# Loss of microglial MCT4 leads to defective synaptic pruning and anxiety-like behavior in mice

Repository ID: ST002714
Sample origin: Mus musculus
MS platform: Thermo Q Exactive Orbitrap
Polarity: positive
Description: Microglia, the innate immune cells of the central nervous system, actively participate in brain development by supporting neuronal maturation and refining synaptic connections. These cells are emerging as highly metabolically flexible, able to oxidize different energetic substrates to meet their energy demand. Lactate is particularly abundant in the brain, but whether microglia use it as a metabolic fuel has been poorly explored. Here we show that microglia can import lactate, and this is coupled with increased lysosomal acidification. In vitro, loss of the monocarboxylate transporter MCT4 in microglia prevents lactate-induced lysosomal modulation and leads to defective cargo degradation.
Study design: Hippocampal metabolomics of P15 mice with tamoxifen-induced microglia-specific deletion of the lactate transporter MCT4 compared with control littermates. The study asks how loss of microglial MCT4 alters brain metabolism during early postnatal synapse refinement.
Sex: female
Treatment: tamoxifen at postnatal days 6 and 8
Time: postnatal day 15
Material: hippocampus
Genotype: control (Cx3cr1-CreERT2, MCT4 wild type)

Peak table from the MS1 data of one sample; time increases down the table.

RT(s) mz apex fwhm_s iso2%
127 801.558 3.0e3 3 -
127 760.493 3.0e3 5 -
127 110.016 2.8e3 13 -
127 88.060 2.7e3 6 -
127 114.055 2.7e3 3 -
127 111.541 2.3e3 7 -
127 603.277 2.3e3 6 -
128 727.544 2.7e3 10 -
128 578.273 2.3e3 4 -
128 278.248 6.6e3 3 -
128 420.283 3.0e3 6 -
129 374.212 1.4e4 7 -
129 374.319 3.9e3 4 -
129 89.729 3.2e3 2 -
129 364.358 3.1e3 3 -
129 338.342 6.8e3 4 -
129 815.541 4.1e3 7 -
130 83.058 1.1e4 4 -
130 294.243 5.1e3 4 -
130 420.251 2.2e3 8 -
131 84.058 1.8e4 4 -
132 144.982 6.3e5 4 46
132 90.977 1.4e4 8 -
132 448.343 1.0e4 8 -
132 118.086 7.9e3 8 -
132 375.215 6.9e3 3 -
132 173.079 6.7e3 6 -
132 297.197 5.1e3 2 -
132 844.526 3.8e3 4 -
132 256.152 3.8e3 14 -
132 186.186 3.3e3 3 -
132 272.126 2.5e3 12 -
132 866.529 2.4e3 9 -
132 255.232 4.0e3 3 -
132 111.522 3.3e3 6 -
132 578.273 2.8e3 3 -
132 130.087 2.3e3 3 -
133 281.190 1.1e4 3 -
133 280.264 1.2e5 2 -
133 154.990 7.0e4 11 -
133 482.325 1.9e4 13 -
133 111.020 1.9e4 4 -
133 522.356 1.5e4 10 -
133 263.237 7.7e3 2 -
133 251.180 6.2e3 2 -
133 81.617 4.8e3 4 -
133 320.257 3.0e3 3 -
133 89.729 2.6e3 2 -
134 267.173 1.6e4 3 -
134 295.227 3.7e3 3 -
134 717.519 3.3e3 3 -
134 449.346 2.9e3 12 -
135 101.071 3.8e5 11 -
135 163.076 7.6e4 2 -
135 365.136 4.1e4 2 -
135 343.155 3.4e4 2 -
135 360.181 1.6e4 2 -
135 83.058 1.6e4 7 -
135 381.110 1.4e4 2 -
135 118.065 9.0e3 2 -
135 483.328 6.0e3 13 -
135 174.938 2.6e3 12 -
135 368.353 2.5e3 4 -
136 104.107 8.8e4 8 -
136 296.259 7.0e4 3 -
136 86.097 2.4e4 4 -
136 84.057 1.5e4 3 -
136 200.201 1.1e4 2 -
136 385.347 9.6e3 3 -
136 342.337 5.7e3 4 -
136 118.123 5.6e3 2 -
136 318.241 5.2e3 3 -
136 279.232 4.4e3 2 -
136 523.360 4.0e3 11 -
136 367.336 4.0e3 3 -
136 726.589 2.2e3 3 -
136 84.731 3.7e3 4 -
136 800.548 3.6e3 8 -
136 118.032 2.4e3 21 -
137 276.872 2.4e3 15 -
137 124.087 9.3e4 7 -
137 106.951 8.0e3 8 -
137 156.042 4.8e3 4 -
137 494.810 3.4e3 5 -
138 144.982 6.5e5 9 -
138 146.981 3.0e5 7 -
138 105.042 2.2e5 8 -
138 557.095 1.1e5 3 36
138 226.217 3.5e4 2 -
138 79.990 2.7e4 4 -
138 122.925 2.5e4 4 -
138 111.020 2.3e4 10 -
138 84.058 2.0e4 5 -
138 89.507 1.6e4 9 -
138 113.071 1.3e4 8 -
138 541.121 1.2e4 3 26
138 274.873 1.0e4 3 -
138 258.900 1.0e4 3 -
138 242.926 9.0e3 4 -
138 519.140 7.5e3 4 -
138 821.530 7.1e3 3 -
138 190.912 6.0e3 6 -
138 359.241 5.1e3 3 -
138 354.319 5.0e3 9 -
138 520.140 4.9e3 4 -
138 290.847 4.5e3 8 -
138 578.273 4.2e3 3 -
138 328.275 3.8e3 5 -
138 850.559 3.6e3 2 -
138 719.543 3.0e3 21 -
138 132.056 2.8e3 7 -
138 426.823 2.6e3 10 -
138 130.087 2.4e3 3 -
138 394.875 2.4e3 9 -
138 185.115 2.4e3 5 -
138 824.555 2.4e3 5 -
138 345.283 2.4e3 26 -
138 117.110 2.3e3 4 -
138 536.166 2.6e4 5 37
138 81.617 4.5e3 9 -
138 846.541 3.7e3 12 -
138 89.953 2.9e3 9 -
138 89.729 2.4e3 4 -
139 140.082 5.3e4 2 -
139 81.045 4.3e4 2 -
139 100.063 3.1e4 4 -
139 179.093 1.0e4 2 -
139 738.508 1.0e4 11 -
139 71.061 1.0e4 4 -
139 117.066 7.6e3 3 -
139 338.342 7.3e5 3 3
139 321.316 5.5e3 3 -
139 120.056 2.5e3 3 -
139 166.098 2.4e3 5 -
140 131.035 6.1e3 5 -
140 760.514 3.8e3 4 -
140 381.316 3.6e3 2 -
140 791.627 2.9e3 7 -
140 206.886 3.4e3 5 -
140 101.074 2.8e3 6 -
142 105.042 3.0e5 4 -
142 114.066 8.1e4 2 -
142 74.071 6.3e4 4 -
142 298.274 3.8e4 2 -
142 122.925 3.5e4 2 -
142 69.045 3.2e4 10 -
142 116.107 2.9e4 14 -
142 90.977 2.2e4 5 -
142 280.264 2.0e4 2 -
142 106.951 1.2e4 3 -
142 283.263 1.1e4 3 -
142 190.912 7.1e3 3 -
142 152.022 6.4e3 6 -
142 94.065 5.1e3 15 -
142 124.923 4.7e3 5 -
142 299.259 4.5e3 3 -
142 132.003 4.5e3 3 -
142 90.177 4.3e3 6 -
142 88.112 4.3e3 13 -
142 136.048 3.6e3 5 -
142 94.045 3.3e3 8 -
142 106.039 2.5e3 6 -
142 550.629 2.2e3 18 -
142 104.107 9.8e4 3 -
142 322.295 4.5e3 2 -
142 399.770 2.8e3 5 -
143 305.269 6.8e3 3 -
143 678.479 5.2e3 2 -
143 261.243 3.1e3 2 -
143 103.006 2.5e3 10 -
143 388.227 2.1e4 7 -
143 84.058 1.6e4 4 -
143 278.248 8.2e3 3 -
143 634.453 4.9e3 3 -
143 170.118 4.2e3 2 -
143 728.604 3.4e3 6 -
143 421.770 2.6e3 5 -
143 404.223 2.6e3 10 -
143 117.110 2.2e3 7 -
143 112.021 2.2e3 4 -
144 433.332 5.8e3 4 -
144 546.401 5.2e3 3 -
144 435.741 2.4e3 13 -
144 89.507 1.4e4 4 -
144 502.374 2.8e3 2 -
144 458.348 2.4e3 3 -
145 172.134 9.9e3 4 -
145 142.123 2.5e3 6 -
146 84.064 5.4e4 3 -
146 846.539 2.9e3 3 -
146 105.042 2.5e5 2 -
146 526.293 1.2e5 3 5
146 114.066 8.3e4 2 -
146 104.107 7.9e4 2 -
146 816.555 6.2e4 3 13
146 84.508 5.9e4 2 -
146 105.954 1.1e4 8 -
146 839.636 9.4e3 2 -
146 760.514 7.9e3 8 -
146 89.841 7.4e3 3 -
146 217.105 7.2e3 3 -
146 81.617 6.9e3 2 -
146 702.544 6.5e3 2 -
146 89.617 6.4e3 2 -
146 424.343 6.4e3 5 -
146 90.177 5.8e3 2 -
146 87.399 5.8e3 4 -
146 84.731 5.5e3 12 -
146 754.573 5.3e3 5 -
146 524.372 5.1e3 5 -
146 89.953 4.4e3 3 -
146 880.513 4.2e3 6 -
146 864.647 3.7e3 5 -
146 838.537 3.6e3 6 -
146 679.511 3.4e3 9 -
146 89.729 3.3e3 3 -
146 87.622 3.2e3 6 -
146 650.440 3.1e3 3 -
146 730.594 3.0e3 4 -
146 90.727 3.0e3 3 -
146 87.173 2.8e3 5 -
146 282.279 2.8e3 2 -
146 87.510 2.8e3 3 -
146 81.729 2.7e3 4 -
146 85.393 2.6e3 6 -
146 410.849 2.3e3 3 -
146 667.607 2.2e3 3 -
148 554.288 8.6e4 3 6
148 228.233 5.1e4 2 -
148 140.082 3.1e4 3 -
148 89.507 9.6e3 4 -
148 87.510 2.6e3 3 -
149 144.982 6.7e5 2 -
149 798.542 3.0e4 5 -
149 83.058 1.4e4 2 -
149 820.527 1.2e4 5 -
149 89.841 8.9e3 13 -
149 831.573 7.7e3 8 -
149 90.177 6.6e3 2 -
149 89.617 6.1e3 4 -
149 849.560 4.3e3 7 -
149 523.360 4.0e3 4 -
149 580.362 3.2e3 16 -
149 87.173 3.2e3 4 -
149 720.554 3.2e3 8 -
149 836.545 3.1e3 11 -
149 81.729 2.8e3 6 -
149 819.568 2.7e3 8 -
149 90.727 2.3e3 4 -
150 254.248 3.6e5 2 -
150 174.128 4.8e3 2 -
150 115.070 4.0e3 7 -
150 367.336 1.2e5 5 4
150 848.557 6.0e3 10 -
150 359.241 5.2e3 5 -
150 290.847 4.5e3 8 -
150 156.042 4.4e3 7 -
150 144.988 3.9e3 10 -
150 685.204 3.0e3 11 -
150 381.316 2.9e3 4 -
150 383.332 2.8e3 5 -
150 101.074 2.7e3 7 -
150 822.530 2.7e3 5 -
150 342.862 2.7e3 5 -
150 847.543 2.3e3 5 -
151 189.053 3.7e3 4 -
151 233.079 3.5e3 8 -
151 110.020 1.2e5 5 -
151 502.293 7.0e4 4 4
151 242.926 7.7e3 3 -
151 413.306 2.7e3 3 -
152 105.042 3.4e5 5 -
152 124.087 1.1e5 15 -
152 114.066 9.1e4 5 -
152 74.071 6.8e4 4 -
152 79.990 3.9e4 3 -
152 122.925 3.7e4 5 -
152 90.977 2.7e4 6 -
152 86.097 2.5e4 4 -
152 84.058 2.4e4 5 -
152 106.951 1.7e4 3 -
152 152.022 1.2e4 4 -
152 258.900 1.0e4 9 -
152 89.507 1.0e4 3 -
152 173.079 9.6e3 3 -
152 137.046 7.9e3 10 -
152 190.912 6.8e3 4 -
152 88.112 6.3e3 6 -
152 108.081 5.4e3 8 -
152 132.004 5.4e3 5 -
152 174.938 4.7e3 3 -
152 136.049 3.8e3 5 -
152 158.964 3.4e3 5 -
152 118.123 3.1e3 10 -
152 89.953 2.8e3 3 -
152 130.050 2.7e3 19 -
152 550.629 2.6e3 9 -
152 112.896 2.5e3 3 -
152 326.887 2.4e3 6 -
152 703.547 2.4e3 29 -
152 524.275 2.4e3 3 -
152 881.517 2.2e3 12 -
152 104.046 2.2e3 9 -
152 530.288 5.7e4 3 7
152 799.545 1.1e4 5 -
152 342.337 9.0e3 2 -
152 821.530 7.2e3 4 -
152 81.617 5.1e3 4 -
152 379.300 2.8e3 3 -
152 265.159 2.4e3 6 -
152 194.118 2.4e3 8 -
152 572.372 2.2e3 5 -
153 280.264 1.8e5 2 -
153 263.237 1.3e4 2 -
153 81.045 7.4e4 2 -
153 140.082 6.4e4 4 -
153 113.071 5.9e4 2 -
153 95.061 1.1e4 4 -
153 117.066 1.1e4 3 -
153 75.055 4.9e3 3 -
153 85.076 4.4e3 4 -
154 242.248 2.4e4 3 -
154 132.035 3.3e3 8 -
154 152.047 3.1e3 7 -
154 101.067 2.7e3 6 -
154 130.087 2.3e3 16 -
154 84.064 5.3e4 4 -
154 380.338 5.2e3 3 -
154 363.311 5.2e3 3 -
155 170.097 2.9e5 33 -
155 124.087 1.1e5 12 -
155 104.107 1.0e5 3 -
155 76.039 2.6e4 10 -
155 84.058 2.3e4 7 -
155 305.248 1.9e4 2 -
155 74.097 1.8e4 12 -
155 418.238 1.1e4 7 -
155 341.267 4.4e3 4 -
155 101.074 3.6e3 6 -
155 719.578 2.9e3 20 -
155 381.330 2.2e3 12 -
156 397.347 1.1e4 3 -
156 398.351 5.3e3 2 -
156 84.731 5.2e3 4 -
156 684.204 4.4e3 4 -
156 89.617 4.1e3 5 -
156 107.070 4.0e3 15 -
156 720.554 2.7e3 15 -
156 228.233 8.3e3 2 -
156 352.322 4.0e3 3 -
156 89.953 3.9e3 5 -
156 379.337 3.1e3 2 -
156 87.510 2.7e3 5 -
156 89.729 2.5e3 3 -
157 90.065 1.2e4 3 -
157 718.575 5.3e3 15 -
157 87.174 2.8e3 6 -
157 221.994 2.6e3 8 -
157 864.648 2.5e3 27 -
157 772.582 2.5e3 4 -
157 428.772 2.3e3 6 -
157 133.064 2.3e3 5 -
158 146.981 3.9e5 4 -
158 798.541 3.5e4 2 15
158 804.554 3.1e4 6 -
158 84.619 2.7e4 10 -
158 256.264 2.1e4 2 -
158 820.527 1.9e4 2 -
158 756.554 1.9e4 16 -
158 704.523 1.8e4 22 -
158 830.570 1.3e4 19 -
158 258.900 1.3e4 2 -
158 274.873 1.1e4 2 -
158 137.046 8.8e3 12 -
158 242.926 8.8e3 2 -
158 732.610 8.1e3 16 -
158 217.105 7.6e3 3 -
158 848.557 7.3e3 3 -
158 375.215 7.1e3 3 -
158 758.569 7.1e3 22 -
158 81.617 6.9e3 6 -
158 849.560 6.5e3 2 -
158 90.177 6.4e3 8 -
158 797.589 6.2e3 20 -
158 824.556 6.1e3 3 -
158 87.399 6.0e3 14 -
158 760.643 5.5e3 10 -
158 410.848 4.0e3 5 -
158 147.978 3.8e3 4 -
158 494.810 3.4e3 5 -
158 87.622 3.3e3 11 -
158 84.066 3.3e3 2 -
158 342.861 3.3e3 4 -
158 208.016 3.2e3 3 -
158 610.336 3.0e3 15 -
158 426.823 3.0e3 7 -
158 89.729 3.0e3 2 -
158 81.729 2.8e3 3 -
158 276.872 2.7e3 3 -
158 397.325 2.7e3 10 -
